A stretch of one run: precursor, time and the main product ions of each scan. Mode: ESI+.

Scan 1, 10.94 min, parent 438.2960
- 214.2556[999]
- 315.1629[823]
- 435.2989[588]
- 253.8781[558]
- 371.1540[539]
- 406.3729[529]
- 436.4786[509]
- 436.2880[500]
- 253.1240[480]
- 320.8570[470]
- 426.2567[470]
- 303.1554[460]
- 424.4015[441]
- 135.0001[431]
- 186.2228[431]
- 322.8851[431]
- 415.2835[431]
- 254.0304[421]
- 300.9832[421]
- 368.4041[421]
- 395.9612[421]
- 232.9004[411]
- 232.9703[411]
- 243.2855[411]
- 356.1653[411]
- 132.9867[402]
- 315.0973[402]
- 379.2860[402]

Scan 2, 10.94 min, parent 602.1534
- 600.4232[999]
- 225.0755[843]
- 207.0670[557]
- 490.3142[524]
- 226.9513[519]
- 493.2788[425]
- 546.3808[416]
- 491.3168[282]
- 545.3828[267]
- 265.9656[265]
- 179.0712[252]
- 380.1974[230]
- 433.2532[227]
- 378.1890[213]
- 379.2085[208]
- 293.1667[203]
- 294.9386[200]
- 173.0743[198]
- 281.1391[190]
- 376.1688[190]
- 198.0953[178]
- 282.1422[178]
- 411.2704[171]
- 469.9238[171]
- 161.0576[168]
- 362.9258[153]
- 163.0822[146]
- 358.1588[146]

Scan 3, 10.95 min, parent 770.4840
- 226.9518[999]
- 158.9623[411]
- 430.9118[311]
- 768.5270[189]
- 498.8984[185]
- 362.9276[171]
- 566.8907[161]
- 499.8994[127]
- 494.5740[122]
- 282.9619[104]
- 334.1682[97]
- 217.1839[94]
- 318.2209[86]
- 227.9581[85]
- 337.8527[85]
- 375.6591[85]
- 216.9230[81]
- 310.0026[81]
- 377.1418[81]
- 389.2025[81]
- 217.1077[79]
- 674.3635[79]
- 725.4374[79]
- 394.2167[78]
- 456.8347[78]
- 469.9137[78]
- 508.0666[76]
- 251.1300[74]

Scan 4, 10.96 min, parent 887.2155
- 455.3137[999]
- 226.9535[288]
- 456.3151[286]
- 455.4965[281]
- 454.4963[253]
- 265.9623[148]
- 494.5657[127]
- 439.5066[125]
- 185.1380[110]
- 379.9258[95]
- 197.9917[92]
- 329.1822[92]
- 362.9242[91]
- 315.1998[89]
- 238.1752[87]
- 357.1313[87]
- 457.3203[84]
- 257.0719[82]
- 270.9792[82]
- 311.1776[82]
- 524.9277[82]
- 499.2767[79]
- 884.4971[79]
- 158.9642[77]
- 324.1165[77]
- 444.3808[77]
- 610.2607[77]
- 310.9109[76]

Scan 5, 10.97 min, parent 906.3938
- 226.9487[999]
- 362.9243[440]
- 430.9133[340]
- 265.9605[338]
- 903.5686[286]
- 634.8755[273]
- 847.6276[248]
- 158.9663[244]
- 294.9394[226]
- 770.8510[215]
- 702.8660[197]
- 498.8932[165]
- 494.5616[143]
- 846.5988[136]
- 648.5009[134]
- 133.9822[125]
- 205.0457[125]
- 316.3241[125]
- 255.9815[123]
- 429.1003[121]
- 566.8848[118]
- 742.8539[114]
- 402.0192[107]
- 193.1239[103]
- 217.1163[103]
- 445.1820[103]
- 472.2675[103]
- 159.9711[101]

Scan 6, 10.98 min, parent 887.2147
- 455.3116[999]
- 226.9505[178]
- 456.3162[170]
- 454.4986[132]
- 457.3164[111]
- 494.5717[110]
- 457.2697[79]
- 456.5068[75]
- 498.9014[69]
- 441.2957[68]
- 456.2092[63]
- 522.6066[55]
- 455.5046[54]
- 466.5456[53]
- 495.5628[53]
- 447.8988[52]
- 471.2905[52]
- 883.6682[48]
- 158.9661[47]
- 447.3136[47]
- 625.3373[47]
- 306.1808[46]
- 438.5154[46]
- 483.5225[46]
- 823.5196[46]
- 247.1216[45]
- 426.2234[45]
- 463.4900[44]

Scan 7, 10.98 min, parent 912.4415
- 494.5636[999]
- 495.5669[444]
- 847.6080[188]
- 496.5641[133]
- 909.6384[108]
- 353.8252[106]
- 226.9508[90]
- 481.5491[88]
- 523.6041[88]
- 910.6448[81]
- 322.9384[77]
- 813.3396[77]
- 312.9211[73]
- 363.9328[73]
- 711.0042[70]
- 430.9071[69]
- 482.5161[67]
- 560.5443[66]
- 697.4681[66]
- 255.2242[63]
- 771.8873[63]
- 848.6087[63]
- 909.8387[63]
- 247.0027[62]
- 375.9442[62]
- 533.1393[62]
- 559.8142[62]
- 568.9059[62]

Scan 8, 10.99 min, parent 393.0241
- 390.1833[999]
- 226.9509[977]
- 362.1881[644]
- 391.1953[629]
- 158.9629[607]
- 391.2266[459]
- 391.3485[333]
- 172.1327[318]
- 309.0952[318]
- 151.9831[311]
- 161.1360[303]
- 279.1843[281]
- 298.3126[281]
- 305.0880[274]
- 326.8770[274]
- 129.9832[266]
- 269.1995[259]

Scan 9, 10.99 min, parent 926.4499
- 494.5632[999]
- 495.5670[451]
- 496.5742[156]
- 226.9495[127]
- 265.9643[119]
- 505.5406[88]
- 243.9498[75]
- 158.9624[69]
- 508.5858[65]
- 379.9095[57]
- 135.0091[55]
- 362.9185[55]
- 922.0053[55]
- 771.6257[54]
- 455.3106[52]
- 313.2271[48]
- 924.7156[48]
- 891.1072[45]
- 656.4306[44]
- 702.8819[44]
- 438.4967[43]
- 344.1548[42]
- 401.9470[42]
- 495.4853[42]
- 567.3968[42]
- 857.2799[42]
- 381.0897[40]
- 566.8840[40]

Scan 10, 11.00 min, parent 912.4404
- 494.5634[999]
- 495.5695[233]
- 226.9514[213]
- 846.6046[157]
- 265.9645[83]
- 496.5685[75]
- 605.9211[64]
- 325.9601[58]
- 848.5789[58]
- 482.5296[57]
- 634.7933[55]
- 565.4122[54]
- 158.9646[52]
- 271.9986[52]
- 441.2872[52]
- 439.1637[51]
- 362.9211[47]
- 122.0993[46]
- 363.9363[46]
- 332.8300[42]
- 420.8314[42]
- 508.5727[42]
- 761.5421[42]
- 504.9330[41]
- 479.3212[40]
- 495.4941[40]
- 512.8836[40]
- 606.2445[40]

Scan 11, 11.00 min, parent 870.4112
- 455.3108[999]
- 438.5008[780]
- 441.2959[617]
- 456.3128[349]
- 442.2929[227]
- 226.9528[220]
- 265.9611[194]
- 454.4930[186]
- 439.5105[156]
- 362.9204[148]
- 566.8884[135]
- 440.5058[125]
- 430.9134[115]
- 702.8791[110]
- 443.3207[102]
- 284.9198[97]
- 295.1176[97]
- 259.0984[95]
- 221.0545[89]
- 294.1167[87]
- 74.0480[86]
- 306.8878[84]
- 218.9145[82]
- 227.9488[82]
- 837.0927[81]
- 434.8951[79]
- 671.9147[79]
- 867.5858[79]

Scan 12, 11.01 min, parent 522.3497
- 519.3644[999]
- 455.3134[770]
- 520.3640[527]
- 456.3221[221]
- 270.3159[185]
- 519.5620[164]
- 456.8430[158]
- 520.5752[151]
- 408.2356[132]
- 388.8500[118]
- 441.2982[108]
- 457.3167[105]
- 127.9402[104]
- 456.1876[104]
- 465.5227[99]
- 149.1407[89]
- 270.2749[88]
- 455.4016[88]
- 388.9428[83]
- 456.4427[83]
- 481.3932[72]
- 370.2623[70]
- 194.0459[68]
- 477.3191[68]
- 520.2136[68]
- 123.1041[67]
- 252.9653[67]
- 520.8191[67]

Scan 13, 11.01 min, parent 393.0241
- 226.9540[999]
- 309.8059[532]
- 325.1630[483]
- 391.2053[467]
- 305.1853[451]
- 373.2284[419]
- 362.2526[411]
- 391.1503[411]
- 182.9939[403]
- 344.3469[387]
- 390.2495[387]
- 298.1752[370]
- 329.0395[370]
- 391.2659[330]
- 181.1302[322]
- 375.2381[306]
- 323.2386[282]
- 158.9627[258]
- 390.1741[217]

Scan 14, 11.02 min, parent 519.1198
- 517.3699[999]
- 455.3110[809]
- 270.3174[624]
- 407.2441[544]
- 226.9491[349]
- 338.1558[344]
- 485.3026[307]
- 516.4030[307]
- 265.9650[301]
- 477.3409[285]
- 465.3681[259]
- 333.1024[254]
- 385.2426[254]
- 291.8990[248]
- 408.2559[248]
- 517.2252[248]
- 405.8427[243]
- 158.9653[238]
- 179.1190[233]
- 269.2975[227]
- 454.1877[227]
- 165.0168[222]
- 239.2633[222]
- 441.3030[222]
- 472.2454[222]
- 503.3024[222]
- 296.9908[217]
- 245.1107[211]

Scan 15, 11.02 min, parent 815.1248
- 455.3112[999]
- 226.9527[636]
- 150.1250[561]
- 396.9076[429]
- 579.8709[429]
- 203.0045[421]
- 252.8735[413]
- 494.5599[413]
- 782.4493[413]
- 786.5396[413]
- 813.4843[405]
- 337.1465[396]
- 158.9637[388]
- 200.9509[388]
- 337.9290[380]
- 401.2013[380]
- 320.2294[363]
- 398.3561[363]
- 543.9750[363]
- 515.8859[355]
- 571.8999[355]
- 364.9317[347]
- 381.3346[347]
- 441.2921[347]
- 257.1065[338]
- 457.8937[338]
- 547.0743[338]
- 265.9571[330]

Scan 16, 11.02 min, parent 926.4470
- 494.5630[999]
- 495.5673[391]
- 226.9504[291]
- 496.5692[161]
- 508.5729[102]
- 441.2945[68]
- 505.5472[66]
- 442.3037[65]
- 379.9154[60]
- 859.5394[60]
- 921.9905[60]
- 495.3386[57]
- 362.9245[57]
- 787.8339[55]
- 380.8179[51]
- 388.8556[51]
- 539.1942[48]
- 490.8652[47]
- 200.9532[46]
- 839.9974[45]
- 507.5679[42]
- 613.3362[42]
- 793.5108[42]
- 336.9255[41]
- 463.0741[41]
- 158.9674[40]
- 490.3114[40]
- 494.0643[40]

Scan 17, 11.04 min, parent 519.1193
- 517.3663[999]
- 270.3108[796]
- 226.9476[761]
- 295.1178[648]
- 158.9659[458]
- 477.3051[410]
- 333.1608[398]
- 516.3961[380]
- 455.3055[345]
- 243.9426[327]
- 343.8820[321]
- 345.1453[309]
- 409.3266[309]
- 185.1324[297]
- 184.8879[291]
- 266.2819[285]
- 271.3198[285]
- 467.4186[279]
- 485.2877[274]
- 516.8196[274]
- 435.2442[268]
- 399.0598[262]
- 407.2392[262]
- 463.2971[262]
- 514.3974[262]
- 135.0069[256]
- 129.9924[250]
- 255.3069[250]

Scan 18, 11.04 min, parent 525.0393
- 522.5958[999]
- 455.3120[81]
- 184.8893[55]
- 523.2758[40]
- 522.3846[32]
- 456.3085[29]
- 388.8467[28]
- 185.9023[24]
- 320.8601[24]
- 522.4906[22]
- 522.7681[22]
- 316.9898[20]
- 292.2972[18]
- 442.1721[18]
- 325.1178[17]
- 252.0641[17]
- 181.0527[16]
- 240.2716[16]
- 355.3392[16]
- 191.1130[16]
- 455.7630[16]
- 255.1225[15]
- 285.9725[15]
- 464.5232[15]
- 521.8130[15]
- 150.1292[15]
- 522.2677[15]
- 522.3332[15]

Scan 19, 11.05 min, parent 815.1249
- 226.9499[999]
- 455.3123[685]
- 519.3746[546]
- 216.9140[500]
- 288.0359[500]
- 320.8745[472]
- 456.3325[472]
- 515.8867[463]
- 323.1280[453]
- 457.3364[444]
- 745.5522[444]
- 184.8875[426]
- 352.8076[426]
- 321.0671[416]
- 353.8963[416]
- 494.8967[416]
- 378.9253[407]
- 426.8194[407]
- 476.9717[407]
- 484.3543[407]
- 494.5633[407]
- 786.8079[407]
- 813.5893[407]
- 252.8737[398]
- 719.8567[398]
- 203.2316[389]
- 207.0941[389]
- 702.8617[389]

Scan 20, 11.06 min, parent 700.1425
- 226.9516[999]
- 430.9103[882]
- 528.3252[529]
- 302.1405[418]
- 640.4523[412]
- 274.1434[410]
- 320.1484[387]
- 256.1344[366]
- 697.4557[366]
- 641.4584[342]
- 566.8876[340]
- 158.9674[332]
- 362.9239[280]
- 498.8974[236]
- 529.3314[236]
- 588.3410[233]
- 293.9744[221]
- 247.1284[218]
- 311.2928[200]
- 698.4672[189]
- 642.4552[184]
- 416.2068[171]
- 265.9625[161]
- 292.1537[158]
- 362.9738[156]
- 317.1796[150]
- 648.9333[148]
- 257.1357[145]

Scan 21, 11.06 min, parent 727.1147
- 685.4337[999]
- 226.9519[542]
- 227.9583[378]
- 130.1653[343]
- 686.4427[318]
- 519.3577[303]
- 725.3956[303]
- 262.1322[293]
- 165.0353[278]
- 603.9946[278]
- 184.8893[259]
- 268.9719[254]
- 724.5428[254]
- 408.2572[244]
- 724.4816[244]
- 247.1284[239]
- 301.1044[234]
- 456.3804[234]
- 724.6323[234]
- 284.1486[229]
- 295.9397[224]
- 243.9506[219]
- 402.2676[219]
- 524.8246[219]
- 725.4955[219]
- 300.9594[214]
- 425.2102[214]
- 451.8721[214]

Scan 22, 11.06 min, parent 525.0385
- 522.5950[999]
- 455.3087[125]
- 522.3792[83]
- 388.8465[47]
- 521.3769[34]
- 154.8356[27]
- 523.3574[27]
- 265.9709[27]
- 311.2026[26]
- 270.3176[26]
- 323.0787[26]
- 523.2628[26]
- 456.3170[26]
- 256.2656[25]
- 320.8537[23]
- 505.2988[23]
- 292.9107[22]
- 177.0877[22]
- 181.0478[22]
- 252.8750[22]
- 340.3563[21]
- 321.8625[21]
- 371.1573[21]
- 207.9002[20]
- 188.0963[20]
- 508.5475[20]
- 240.2684[19]
- 414.0197[19]

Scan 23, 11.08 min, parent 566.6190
- 362.9272[999]
- 430.9148[929]
- 226.9527[617]
- 158.9650[420]
- 294.9395[301]
- 566.6201[272]
- 564.6049[162]
- 109.0724[116]
- 113.0975[110]
- 251.1435[107]
- 534.2957[105]
- 327.8798[94]
- 434.3083[92]
- 498.8916[92]
- 255.1218[90]
- 298.2764[88]
- 563.3596[88]
- 563.6184[88]
- 564.8333[88]
- 207.1294[86]
- 165.0126[84]
- 229.0719[84]
- 367.2603[84]
- 498.9272[84]
- 136.1105[83]
- 431.9126[83]
- 547.3239[83]
- 363.9277[81]

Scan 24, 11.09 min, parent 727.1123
- 685.4337[999]
- 226.9512[711]
- 456.8445[541]
- 723.5400[447]
- 657.3663[394]
- 430.9236[364]
- 725.5546[364]
- 725.3917[359]
- 455.3244[335]
- 362.9281[323]
- 129.9908[312]
- 393.2348[300]
- 132.9871[294]
- 288.9397[294]
- 452.9524[294]
- 399.8770[288]
- 294.9654[282]
- 725.4922[276]
- 723.4312[270]
- 394.2220[265]
- 165.0535[259]
- 680.3743[259]
- 180.9598[253]
- 329.2326[253]
- 420.8802[253]
- 655.4453[253]
- 722.5428[253]
- 106.9482[247]

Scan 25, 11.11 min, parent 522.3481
- 519.3636[999]
- 520.3694[459]
- 455.3116[205]
- 271.3173[50]
- 520.5827[50]
- 270.3165[46]
- 441.3011[44]
- 417.3677[44]
- 503.3108[43]
- 519.5718[42]
- 456.3139[42]
- 320.8610[38]
- 331.1057[34]
- 354.0512[32]
- 519.3063[31]
- 123.1224[31]
- 108.0811[30]
- 122.0977[30]
- 135.0043[30]
- 297.1363[30]
- 112.1196[29]
- 292.2338[29]
- 295.1152[29]
- 207.1035[28]
- 409.2598[28]
- 206.8573[27]
- 340.3679[27]
- 388.8496[27]

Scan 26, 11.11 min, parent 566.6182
- 226.9511[999]
- 362.9279[948]
- 430.9109[857]
- 158.9647[743]
- 566.6208[474]
- 294.9397[440]
- 90.9780[269]
- 265.9684[259]
- 510.5541[228]
- 431.9100[212]
- 227.9587[187]
- 309.2395[171]
- 238.0746[158]
- 319.2274[155]
- 530.8371[155]
- 151.1215[149]
- 363.9251[149]
- 520.5822[149]
- 224.9698[145]
- 284.2881[145]
- 176.9741[142]
- 564.8237[142]
- 331.1745[139]
- 364.9259[139]
- 147.9988[136]
- 209.1453[133]
- 493.6775[133]
- 418.2467[130]

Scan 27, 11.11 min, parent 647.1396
- 645.4850[999]
- 423.2071[832]
- 535.3221[596]
- 362.9328[587]
- 536.3185[526]
- 217.0380[482]
- 226.9503[473]
- 311.0838[465]
- 643.9351[456]
- 431.4304[430]
- 645.3701[430]
- 218.9156[420]
- 511.9109[420]
- 405.1794[412]
- 495.3017[412]
- 135.0607[403]
- 200.9464[403]
- 239.9607[403]
- 252.8722[403]
- 375.2553[403]
- 515.8901[403]
- 151.1092[394]
- 233.1685[394]
- 472.1136[385]
- 583.9016[385]
- 158.9604[377]
- 261.0736[377]
- 301.2776[377]

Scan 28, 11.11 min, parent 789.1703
- 786.5128[999]
- 279.0867[591]
- 787.5471[543]
- 226.9519[513]
- 430.9165[369]
- 651.8767[369]
- 362.9259[356]
- 158.9650[348]
- 297.0975[326]
- 243.9414[322]
- 677.3956[317]
- 235.0961[308]
- 265.9648[304]
- 787.4519[278]
- 181.0400[269]
- 669.4153[265]
- 318.1670[256]
- 670.4538[252]
- 129.9953[248]
- 786.5840[248]
- 418.2304[243]
- 678.4116[243]
- 401.9330[235]
- 634.8867[235]
- 515.3433[226]
- 455.3214[222]
- 605.3609[222]
- 261.0800[217]

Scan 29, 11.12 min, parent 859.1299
- 441.2984[999]
- 226.9510[793]
- 438.4999[711]
- 442.3043[626]
- 447.9046[377]
- 430.9032[315]
- 789.5377[288]
- 494.5661[264]
- 437.1913[257]
- 362.9296[249]
- 439.5144[237]
- 455.3223[222]
- 443.2984[214]
- 216.9266[210]
- 310.9294[202]
- 364.1811[202]
- 431.9183[202]
- 336.3118[198]
- 790.5396[198]
- 465.2244[190]
- 227.9587[183]
- 381.0100[183]
- 455.3058[183]
- 458.3134[183]
- 566.9197[183]
- 375.3055[179]
- 438.1989[179]
- 597.3327[179]

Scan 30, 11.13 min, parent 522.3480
- 520.5674[999]
- 520.3631[903]
- 270.3116[788]
- 519.3669[752]
- 271.3180[638]
- 388.8532[523]
- 455.3088[481]
- 330.8485[427]
- 456.3111[421]
- 252.8822[355]
- 519.5542[355]
- 490.5383[337]
- 321.8797[325]
- 518.9230[325]
- 177.1118[295]
- 408.2417[295]
- 458.3303[283]
- 297.1499[277]
- 271.0777[271]
- 320.8665[271]
- 456.8407[271]
- 465.8762[271]
- 321.2074[265]
- 184.8865[259]
- 185.8867[259]
- 226.2581[259]
- 504.4091[259]
- 519.4290[259]

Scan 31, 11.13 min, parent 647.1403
- 535.3235[999]
- 226.9510[579]
- 362.9263[425]
- 158.9639[371]
- 405.1859[356]
- 165.0859[351]
- 645.4875[317]
- 243.9416[312]
- 209.0844[307]
- 645.3872[302]
- 424.1999[277]
- 490.3003[272]
- 159.9717[267]
- 498.9046[262]
- 515.8962[257]
- 263.1679[242]
- 486.9130[242]
- 197.9782[237]
- 227.9526[237]
- 258.1043[237]
- 189.0831[222]
- 350.2380[222]
- 423.1921[222]
- 511.9242[222]
- 201.0761[218]
- 210.9967[218]
- 417.0751[218]
- 578.3984[218]

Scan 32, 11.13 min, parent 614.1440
- 502.3172[999]
- 503.3180[491]
- 226.9468[429]
- 391.1885[423]
- 390.1932[406]
- 320.8768[384]
- 268.3002[339]
- 612.4203[339]
- 338.9630[333]
- 499.7718[316]
- 233.1198[310]
- 532.2685[305]
- 441.2034[299]
- 372.1755[288]
- 480.9151[276]
- 501.4327[276]
- 205.1405[265]
- 569.4587[265]
- 612.4822[265]
- 355.2542[260]
- 393.2104[260]
- 287.1493[254]
- 406.8355[254]
- 610.4049[254]
- 482.8549[243]
- 531.2818[243]
- 252.8809[237]
- 431.1946[237]

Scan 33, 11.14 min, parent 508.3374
- 505.5432[999]
- 506.5531[378]
- 441.2971[370]
- 469.3206[206]
- 280.2574[170]
- 90.9798[156]
- 248.9435[153]
- 469.7942[145]
- 281.2979[142]
- 283.2674[142]
- 216.9324[139]
- 255.0630[136]
- 326.9181[136]
- 232.9739[134]
- 412.3374[134]
- 492.3560[134]
- 506.2663[134]
- 225.1279[131]
- 180.8874[128]
- 256.3232[125]
- 505.4024[125]
- 157.0776[122]
- 254.2850[122]
- 304.9677[122]
- 306.9031[120]
- 165.1659[117]
- 294.2137[114]
- 345.9642[111]

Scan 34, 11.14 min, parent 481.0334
- 441.2950[999]
- 265.9583[147]
- 135.1138[137]
- 442.2962[137]
- 258.2770[123]
- 158.9740[111]
- 442.1905[104]
- 343.1861[100]
- 239.2428[98]
- 345.8865[98]
- 380.2217[98]
- 368.1034[94]
- 312.0947[92]
- 466.6505[92]
- 247.0443[90]
- 266.0978[90]
- 432.3980[90]
- 464.5077[90]
- 478.2696[90]
- 352.1476[88]
- 242.9231[86]
- 479.2558[86]
- 284.2899[84]
- 364.2570[84]
- 254.2892[82]
- 172.1256[78]
- 278.0960[78]
- 205.1149[76]

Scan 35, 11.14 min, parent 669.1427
- 667.4019[999]
- 226.9526[887]
- 362.9213[479]
- 311.2927[408]
- 667.5037[408]
- 667.5490[382]
- 158.9660[377]
- 265.9611[357]
- 557.3054[357]
- 289.8638[326]
- 537.9080[316]
- 430.9128[306]
- 666.7381[296]
- 312.2967[270]
- 403.2147[270]
- 283.2661[260]
- 462.1644[255]
- 386.3701[245]
- 331.9753[240]
- 446.8775[240]
- 498.9083[240]
- 666.4572[234]
- 290.1925[229]
- 309.3031[224]
- 660.7289[219]
- 241.1768[214]
- 255.1488[214]
- 494.5621[214]

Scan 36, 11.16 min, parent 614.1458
- 502.3128[999]
- 390.1921[564]
- 611.4143[490]
- 503.3196[438]
- 611.9236[366]
- 284.2740[292]
- 226.9506[258]
- 265.9624[186]
- 547.5090[180]
- 550.5193[166]
- 152.9575[149]
- 230.9408[143]
- 294.9661[140]
- 576.3965[140]
- 612.3387[140]
- 349.3830[138]
- 611.3376[138]
- 253.1318[135]
- 303.1017[132]
- 394.8753[132]
- 583.9032[132]
- 172.1157[129]
- 243.1783[129]
- 401.9262[126]
- 285.1371[120]
- 325.2660[120]
- 611.2874[117]
- 428.2421[112]

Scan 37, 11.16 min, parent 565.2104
- 362.9244[999]
- 226.9522[556]
- 430.9142[510]
- 294.9377[223]
- 158.9655[177]
- 431.0266[144]
- 254.2844[141]
- 523.4454[134]
- 534.3477[134]
- 498.9219[127]
- 282.3099[125]
- 532.8719[125]
- 511.5622[122]
- 160.9681[120]
- 414.1512[117]
- 422.4711[117]
- 370.3647[115]
- 457.1523[115]
- 298.3116[113]
- 359.2087[110]
- 458.9370[110]
- 129.9888[108]
- 358.8957[108]
- 363.9415[108]
- 431.9112[108]
- 529.3143[108]
- 563.3260[103]
- 284.2975[101]

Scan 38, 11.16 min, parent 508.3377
- 505.5456[999]
- 506.5504[523]
- 441.2946[487]
- 254.2889[201]
- 437.2393[168]
- 469.3373[139]
- 339.1070[118]
- 281.2955[116]
- 445.2859[116]
- 269.9662[114]
- 203.1308[112]
- 113.0597[109]
- 256.2774[109]
- 371.1196[109]
- 482.2619[109]
- 255.2864[105]
- 441.2626[103]
- 315.1946[101]
- 271.1218[98]
- 401.2801[98]
- 437.3632[96]
- 60.9101[94]
- 160.9883[94]
- 252.2713[94]
- 400.9931[94]
- 426.1853[94]
- 462.8764[94]
- 475.2898[94]

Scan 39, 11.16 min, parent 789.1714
- 226.9543[999]
- 729.5293[908]
- 279.0859[826]
- 786.5089[643]
- 618.4047[447]
- 583.8802[443]
- 727.5171[370]
- 207.1031[338]
- 617.4096[338]
- 787.5909[329]
- 362.9251[324]
- 430.9089[292]
- 505.2787[287]
- 617.3777[283]
- 787.3621[265]
- 325.0650[255]
- 785.5019[251]
- 585.7996[246]
- 515.8868[237]
- 787.5150[237]
- 178.9952[233]
- 341.2212[233]
- 587.0381[233]
- 195.0661[228]
- 677.4277[228]
- 730.5209[228]
- 158.9642[224]
- 498.8963[224]

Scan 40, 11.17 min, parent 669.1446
- 667.3947[999]
- 226.9541[623]
- 362.9310[449]
- 430.9125[275]
- 666.6968[240]
- 284.2673[233]
- 417.8003[188]
- 667.4702[188]
- 207.1156[185]
- 205.1070[181]
- 312.3058[181]
- 599.8859[181]
- 291.1945[178]
- 489.8878[174]
- 631.5231[174]
- 158.9663[171]
- 253.1097[164]
- 310.9689[164]
- 274.0988[160]
- 625.5407[160]
- 219.1047[153]
- 532.8259[153]
- 311.2966[150]
- 243.9490[146]
- 307.1552[146]
- 567.3491[146]
- 660.7311[146]
- 237.1764[143]

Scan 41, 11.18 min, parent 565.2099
- 226.9526[999]
- 362.9274[824]
- 430.9142[714]
- 158.9650[501]
- 294.9378[330]
- 547.3270[153]
- 227.9595[144]
- 563.3488[144]
- 431.9205[136]
- 511.5705[134]
- 515.3179[118]
- 529.8285[112]
- 108.0815[110]
- 520.6810[110]
- 531.3618[110]
- 532.8536[104]
- 562.3675[104]
- 205.2012[102]
- 309.2418[100]
- 562.8810[100]
- 363.9325[98]
- 408.1467[98]
- 118.8477[96]
- 449.0907[94]
- 499.2577[92]
- 241.2766[90]
- 285.3019[90]
- 336.9337[87]

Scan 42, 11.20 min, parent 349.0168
- 347.1662[999]
- 347.2609[808]
- 346.3492[735]
- 126.0679[632]
- 310.1541[632]
- 333.1075[602]
- 346.1714[602]
- 206.9688[588]
- 291.1289[573]
- 347.2313[573]
- 129.9861[558]
- 246.8347[514]
- 265.9647[514]

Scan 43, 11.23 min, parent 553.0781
- 497.2778[999]
- 551.3536[837]
- 550.6277[427]
- 498.2802[221]
- 129.9898[147]
- 441.2217[131]
- 442.2181[112]
- 499.2767[101]
- 136.1149[93]
- 482.2637[78]
- 122.0953[68]
- 162.9429[67]
- 440.1543[67]
- 443.2338[65]
- 216.9380[62]
- 271.1501[58]
- 351.1768[58]
- 131.8304[57]
- 413.2750[57]
- 254.2892[55]
- 265.9644[55]
- 385.1483[55]
- 500.2933[54]
- 137.1105[53]
- 430.9147[53]
- 465.5028[53]
- 493.5530[52]
- 509.5399[52]

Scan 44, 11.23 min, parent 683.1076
- 150.1278[999]
- 613.3362[880]
- 226.9498[777]
- 151.1293[642]
- 362.9245[595]
- 681.4195[587]
- 679.4918[547]
- 680.5921[460]
- 329.2392[452]
- 523.6116[452]
- 122.0980[444]
- 679.5772[444]
- 79.9375[428]
- 479.3883[428]
- 139.0750[420]
- 135.1067[404]
- 477.9296[388]
- 459.2847[381]
- 526.3431[381]
- 421.7864[373]
- 546.7364[373]
- 617.3569[373]
- 664.4525[373]
- 275.1134[365]
- 312.1865[365]
- 323.2898[365]
- 350.2451[357]
- 239.0856[349]

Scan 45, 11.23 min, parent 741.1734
- 655.4930[999]
- 265.9671[558]
- 656.5012[449]
- 569.4617[375]
- 566.8727[332]
- 226.9488[320]
- 739.5326[312]
- 362.9273[297]
- 608.8710[258]
- 401.9364[254]
- 737.5059[254]
- 338.2228[226]
- 426.3415[215]
- 738.5109[215]
- 493.5662[203]
- 494.5556[199]
- 733.3936[191]
- 318.8714[187]
- 208.1040[183]
- 235.1354[183]
- 312.9289[180]
- 541.8240[180]
- 320.8611[176]
- 737.4727[176]
- 266.9683[172]
- 326.2308[172]
- 442.3282[172]
- 472.8942[172]

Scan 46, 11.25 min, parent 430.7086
- 226.9509[999]
- 158.9643[129]
- 149.0197[49]
- 294.9376[46]
- 362.9246[42]
- 415.2566[41]
- 428.3564[36]
- 429.1694[34]
- 129.9860[32]
- 428.2814[32]
- 365.3057[30]
- 416.2501[30]
- 360.1433[27]
- 227.9544[24]
- 243.1153[23]
- 428.7305[23]
- 172.1202[22]
- 311.3006[21]
- 374.2536[21]
- 231.0790[21]
- 329.6908[21]
- 340.1325[21]
- 213.1237[20]
- 296.0255[20]
- 311.2625[20]
- 331.1741[20]
- 90.9778[20]
- 184.8913[20]

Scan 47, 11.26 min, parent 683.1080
- 613.3349[999]
- 226.9551[827]
- 679.5737[795]
- 638.8436[773]
- 243.9414[580]
- 651.9078[580]
- 217.1403[569]
- 651.3846[558]
- 481.9190[548]
- 439.5158[537]
- 308.8374[515]
- 320.8647[505]
- 680.6328[505]
- 150.1296[494]
- 242.9354[494]
- 293.1660[494]
- 460.8728[494]
- 681.5001[494]
- 301.2082[483]
- 430.9174[483]
- 615.4251[483]
- 679.4708[483]
- 439.1696[462]
- 273.1331[451]
- 552.3630[451]
- 573.8359[440]
- 158.9600[430]
- 344.7951[430]

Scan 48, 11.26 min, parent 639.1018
- 637.4409[999]
- 569.3162[953]
- 363.9237[917]
- 226.9512[854]
- 430.9321[781]
- 265.9579[645]
- 149.0974[554]
- 635.4319[554]
- 162.9455[536]
- 436.1178[517]
- 582.3389[508]
- 606.3938[463]
- 181.0919[445]
- 249.9617[445]
- 300.9645[436]
- 573.1686[436]
- 371.1679[408]
- 505.2096[408]
- 597.3125[408]
- 283.2602[400]
- 431.9113[400]
- 537.3030[400]
- 186.0819[390]
- 505.7599[390]
- 297.9117[381]
- 404.9146[381]
- 637.3445[381]
- 570.3252[372]

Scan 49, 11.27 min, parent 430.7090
- 226.9516[999]
- 158.9651[206]
- 294.9365[85]
- 149.0294[66]
- 428.2278[62]
- 311.2925[61]
- 362.9272[58]
- 415.2527[50]
- 163.1158[48]
- 428.2690[46]
- 428.3145[43]
- 90.9798[39]
- 150.0882[39]
- 356.1660[38]
- 365.2716[37]
- 227.9540[37]
- 127.1495[36]
- 254.9770[34]
- 429.1801[32]
- 427.3348[32]
- 133.0856[31]
- 295.9502[29]
- 156.9852[28]
- 428.3687[25]
- 275.1578[23]

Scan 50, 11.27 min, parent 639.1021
- 569.3112[999]
- 158.9608[664]
- 636.4616[542]
- 431.9137[535]
- 226.9513[478]
- 635.4999[442]
- 637.3650[435]
- 233.1409[421]
- 265.9613[421]
- 608.6946[414]
- 137.0942[407]
- 620.6251[385]
- 637.3975[385]
- 571.3199[378]
- 606.3939[378]
- 635.5390[371]
- 273.1266[364]
- 155.0686[350]
- 330.2440[342]
- 256.2370[335]
- 510.5559[335]
- 637.5154[335]
- 218.0769[328]
- 266.1431[321]
- 282.8921[321]
- 382.3666[321]
- 636.6524[321]
- 325.0637[314]

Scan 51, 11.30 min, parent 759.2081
- 757.5391[999]
- 756.4631[248]
- 226.9525[236]
- 535.3262[158]
- 757.0362[147]
- 291.1969[144]
- 355.0708[139]
- 648.4466[119]
- 624.8515[112]
- 430.9186[111]
- 647.4438[104]
- 755.4537[104]
- 756.7100[104]
- 412.3257[99]
- 425.3366[94]
- 756.7484[91]
- 265.9619[89]
- 306.1822[88]
- 207.0976[86]
- 235.1286[84]
- 158.9641[83]
- 216.9219[83]
- 227.9499[83]
- 257.1175[83]
- 440.3650[83]
- 331.2357[81]
- 743.4868[81]
- 149.0224[79]

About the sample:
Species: Cyanobacteria
Mass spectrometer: maXis
Preparation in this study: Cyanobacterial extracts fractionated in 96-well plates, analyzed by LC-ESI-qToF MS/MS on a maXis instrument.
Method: LC-ESI-qToF MS/MS, maXis
Project: Cyanobacteria
Repository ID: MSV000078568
